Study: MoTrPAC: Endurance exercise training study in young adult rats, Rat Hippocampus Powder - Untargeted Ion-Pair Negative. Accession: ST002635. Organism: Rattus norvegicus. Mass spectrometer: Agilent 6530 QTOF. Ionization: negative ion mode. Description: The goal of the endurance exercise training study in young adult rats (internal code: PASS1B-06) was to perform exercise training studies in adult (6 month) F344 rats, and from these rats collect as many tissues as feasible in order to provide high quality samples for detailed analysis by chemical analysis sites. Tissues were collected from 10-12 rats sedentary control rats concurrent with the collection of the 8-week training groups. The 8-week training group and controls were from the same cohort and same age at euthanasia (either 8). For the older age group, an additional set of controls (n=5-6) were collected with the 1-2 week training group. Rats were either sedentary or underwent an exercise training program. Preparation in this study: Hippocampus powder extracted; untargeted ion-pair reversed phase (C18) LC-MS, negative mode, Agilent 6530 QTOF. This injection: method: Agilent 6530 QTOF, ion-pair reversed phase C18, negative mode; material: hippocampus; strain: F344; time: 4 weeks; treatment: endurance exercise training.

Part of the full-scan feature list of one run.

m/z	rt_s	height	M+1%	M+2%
463.011	156	2.2e3	-	-
456.994	156	1.7e3	-	-
562.985	156	1.2e3	-	-
720.972	156	1.2e3	-	-
620.998	157	1.5e3	-	-
574.946	157	1.4e3	-	-
640.967	157	1.3e3	-	-
556.970	158	2.4e3	39	52
381.008	158	1.5e3	-	-
587.001	158	1.4e3	-	-
632.956	158	1.2e3	-	-
299.006	158	1.1e3	-	-
592.936	158	1.0e3	-	-
598.961	158	1.0e3	-	-
480.985	159	2.4e3	-	-
714.962	159	1.5e3	-	-
234.975	159	1.4e3	-	-
658.941	159	1.3e3	-	-
580.983	159	1.3e3	-	-
716.936	159	9.6e2	-	-
656.952	160	1.2e3	-	-
482.982	160	1.1e3	-	-
422.996	160	9.7e2	-	-
744.983	160	9.6e2	-	-
1040.038	161	1.4e3	-	-
616.924	161	1.2e3	-	-
374.993	161	1.2e3	-	-
955.965	161	1.1e3	-	-
1038.933	162	1.6e3	-	-
598.952	162	1.1e3	-	-
738.952	164	9.7e2	-	-
216.854	172	2.6e3	-	-
580.985	186	9.9e2	-	-
598.958	187	1.2e3	-	-
576.938	188	1.0e3	-	-
456.998	189	9.7e2	-	-
217.003	190	1.7e3	-	-
480.985	190	1.4e3	-	-
574.942	191	1.2e3	-	-
217.854	191	9.6e2	-	-
456.994	192	1.2e3	-	-
574.956	193	1.2e3	-	-
516.955	193	1.1e3	-	-
734.926	193	1.0e3	-	-
1037.931	194	4.0e3	-	-
474.967	194	1.8e3	-	-
710.882	194	1.0e3	-	-
587.002	194	9.7e2	-	-
498.984	194	9.3e2	-	-
638.972	195	1.0e3	-	-
658.939	198	9.8e2	-	-
158.939	205	4.0e3	-	-
529.925	207	1.3e3	-	-
118.926	207	1.2e3	-	-
498.981	208	1.1e3	-	-
574.959	208	1.1e3	-	-
674.941	208	1.0e3	-	-
610.913	209	1.2e3	-	-
422.996	209	1.1e3	-	-
234.976	210	1.0e3	-	-
141.016	210	9.5e2	-	-
102.976	211	1.3e3	-	-
134.894	212	1.0e3	-	-
957.966	214	9.6e2	-	-
436.108	215	1.4e3	-	-
522.063	215	1.3e3	-	-
1079.942	215	9.3e2	-	-
955.972	216	1.3e3	-	-
337.063	216	1.1e3	-	-
467.037	216	1.1e3	-	-
535.156	216	9.9e2	-	-
216.962	219	2.2e3	-	-
617.098	219	9.7e2	-	-
100.934	220	3.9e3	-	-
267.074	220	1.8e3	-	-
165.961	220	1.5e3	-	-
228.961	220	1.3e3	-	-
185.972	220	1.0e3	-	-
130.929	221	1.2e3	-	-
181.977	222	1.9e3	-	-
98.025	222	1.6e3	-	-
293.099	224	1.7e3	-	-
128.036	226	4.0e3	-	-
213.965	226	1.1e3	-	-
247.971	227	1.8e3	-	-
478.100	227	1.3e3	-	-
351.014	227	9.7e2	-	-
133.924	228	1.1e3	-	-
315.081	229	2.7e3	-	-
243.977	229	1.7e3	-	-
246.973	230	4.2e3	-	-
227.961	230	3.7e3	-	-
349.019	230	2.0e3	-	-
368.001	230	1.3e3	-	-
165.959	230	1.3e3	-	-
500.080	236	1.0e3	-	-
346.011	237	1.4e3	-	-
718.019	237	1.3e3	55	72
353.028	238	2.0e3	-	-
515.046	238	1.6e3	54	-
678.063	238	1.5e3	-	-
537.028	238	1.1e3	-	-
531.006	238	1.0e3	-	-
700.046	239	1.1e3	72	-
715.010	239	9.9e2	60	-
722.024	240	1.2e3	59	-
522.064	240	1.0e3	-	-
706.062	240	9.4e2	-	-
725.036	241	1.1e3	-	-
102.057	241	9.5e2	-	-
900.012	241	9.4e2	77	-
216.855	243	1.9e3	-	-
429.137	243	1.3e3	-	-
199.851	244	1.1e3	-	-
451.119	244	1.0e3	-	-
529.926	244	9.4e2	-	-
134.895	246	1.0e3	-	-
217.003	247	1.2e3	-	-
565.176	247	1.1e3	-	-
118.925	247	1.1e3	-	-
1038.932	247	9.4e2	-	-
130.944	248	1.2e3	-	-
117.929	250	9.8e2	-	-
698.213	252	1.1e3	-	-
309.032	253	1.1e3	-	-
741.125	253	9.3e2	-	-
303.014	254	1.3e3	-	-
415.122	254	1.2e3	33	-
144.977	256	1.3e3	-	-
133.924	257	1.7e3	-	-
317.981	257	1.1e3	-	-
126.966	257	1.1e3	-	-
436.053	258	3.8e3	21	-
100.933	258	3.7e3	-	-
622.002	258	1.4e3	-	-
318.987	258	1.2e3	-	-
472.998	258	9.5e2	-	-
125.966	259	3.6e3	-	-
320.988	259	2.3e3	-	-
639.974	260	1.4e3	-	-
636.968	261	9.9e2	-	-
498.173	265	1.9e3	-	-
365.134	266	2.3e3	-	-
194.906	273	9.6e2	-	-
199.851	275	1.4e3	-	-
580.022	278	1.1e3	-	-
216.854	278	1.1e3	-	-
498.021	278	1.0e3	-	-
99.926	279	2.0e3	-	-
351.134	279	1.3e3	-	-
504.040	279	1.0e3	-	-
141.017	280	1.5e3	-	-
427.118	280	1.1e3	-	-
509.121	280	9.7e2	-	-
442.086	282	9.6e2	-	-
404.064	282	9.6e2	-	-
422.036	282	9.4e2	-	-
957.970	284	4.0e3	-	-
1155.977	284	3.4e3	-	-
965.997	284	3.2e3	-	-
1062.020	284	2.2e3	-	-
1023.978	284	1.9e3	-	-
805.985	284	1.5e3	-	-
159.940	284	1.4e3	-	-
201.957	285	1.2e3	-	-
556.972	285	9.4e2	-	-
652.178	287	1.4e3	-	-
705.884	288	1.1e3	-	-
645.090	291	1.8e3	35	-
569.103	292	3.4e3	-	-
634.155	292	1.4e3	-	-
428.026	293	4.4e3	21	-
975.208	293	3.1e3	-	-
217.003	293	1.8e3	-	-
365.919	293	1.6e3	-	-
997.189	294	1.8e3	39	-
603.039	294	1.6e3	-	-
1040.040	294	1.5e3	-	-
660.054	294	1.2e3	-	-
601.040	294	9.5e2	-	-
627.018	295	1.5e3	-	-
600.033	295	1.1e3	-	-
603.045	295	9.6e2	-	-
657.947	295	9.6e2	-	-
976.213	296	9.7e2	-	-
130.945	298	2.5e3	-	-
429.949	298	9.9e2	-	-
651.105	298	9.8e2	-	-
102.976	300	2.5e3	-	-
132.923	300	9.8e2	-	-
118.925	302	1.7e3	-	-
234.976	302	1.2e3	-	-
573.967	302	9.4e2	-	-
216.854	305	1.1e3	-	-
531.924	306	1.1e3	-	-
607.907	307	1.1e3	-	-
762.211	309	9.4e2	-	-
933.161	310	1.3e3	-	-
467.035	312	1.6e3	-	-
199.851	312	1.1e3	-	-
